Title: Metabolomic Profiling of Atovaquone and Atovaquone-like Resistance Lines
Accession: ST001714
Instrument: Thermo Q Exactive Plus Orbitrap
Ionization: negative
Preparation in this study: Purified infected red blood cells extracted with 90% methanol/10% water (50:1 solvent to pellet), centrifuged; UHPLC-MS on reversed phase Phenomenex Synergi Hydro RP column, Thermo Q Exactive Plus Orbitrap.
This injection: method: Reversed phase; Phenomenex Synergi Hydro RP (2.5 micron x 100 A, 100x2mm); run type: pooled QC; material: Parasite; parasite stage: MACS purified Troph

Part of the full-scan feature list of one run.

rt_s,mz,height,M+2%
772,417.199,4.1e5,-
772,200.056,2.5e5,-
773,844.360,2.5e5,-
773,246.062,2.3e5,-
773,175.025,2.0e5,-
773,316.060,1.8e5,-
773,324.042,1.2e5,-
774,391.136,1.3e5,-
775,328.045,8.7e4,-
776,158.082,3.1e5,-
776,144.965,2.2e5,-
776,230.067,1.3e5,-
776,265.003,9.8e4,-
776,281.112,2.0e5,-
776,290.197,1.4e5,-
776,358.055,1.3e5,-
777,228.051,1.3e5,-
778,189.040,2.2e5,-
778,468.246,1.7e5,-
778,655.109,1.1e5,-
780,160.935,4.8e5,-
780,296.184,3.9e5,-
780,185.043,2.7e5,-
780,286.239,2.4e5,-
780,204.942,1.4e5,-
781,154.087,4.4e5,-
781,171.066,4.1e5,-
781,408.108,2.3e5,-
781,147.030,2.0e5,-
781,360.049,1.8e5,-
781,159.939,1.4e5,-
781,203.093,1.1e5,-
781,394.093,8.6e4,-
782,265.083,6.0e5,-
782,185.082,3.6e5,-
782,316.152,2.3e5,-
782,376.043,1.7e5,-
783,364.082,4.0e5,-
783,373.173,2.3e5,-
784,473.135,2.2e5,-
784,273.066,1.3e5,-
784,240.124,1.0e5,-
785,197.080,2.8e5,-
785,130.051,2.1e5,-
785,470.226,9.5e4,-
785,162.085,8.6e4,-
785,327.038,1.7e5,-
785,170.052,1.7e5,-
786,310.200,1.5e5,-
787,141.056,2.4e5,-
787,280.132,1.6e5,33
787,290.214,1.3e5,-
787,196.092,8.6e4,-
788,304.177,1.5e5,-
788,387.323,1.3e5,-
788,305.023,8.6e4,-
788,299.006,3.2e5,-
788,251.051,2.7e5,-
788,168.067,2.2e5,-
789,223.020,4.9e5,-
789,127.001,4.7e5,-
789,244.155,2.5e5,-
789,155.033,1.8e5,-
789,165.056,1.1e5,-
790,266.213,1.3e5,-
790,413.205,9.4e4,-
790,128.018,4.9e5,-
790,417.163,3.5e5,-
792,242.213,3.1e5,-
792,155.035,1.1e5,-
793,141.056,4.8e5,-
793,151.061,3.1e5,-
793,219.124,2.8e5,-
793,194.095,2.5e5,-
793,202.988,2.2e5,-
793,175.098,1.9e5,-
793,250.122,1.3e5,-
793,270.171,1.2e5,-
793,181.098,9.7e4,-
793,219.087,9.6e4,-
793,197.007,6.3e5,-
793,157.051,2.3e5,-
793,272.993,1.6e5,-
793,192.023,1.4e5,-
794,231.015,6.4e5,-
794,252.997,1.8e5,-
794,201.041,1.7e5,-
794,139.040,2.7e5,-
794,228.052,1.8e5,-
795,386.016,1.5e5,-
795,215.056,1.1e5,-
797,274.166,4.8e5,-
797,296.999,3.8e5,-
797,199.007,1.8e5,-
797,186.077,1.6e5,-
797,516.231,1.2e5,-
799,368.154,1.7e5,-
800,443.125,5.8e5,-
800,213.075,1.9e5,-
801,246.017,2.2e5,-
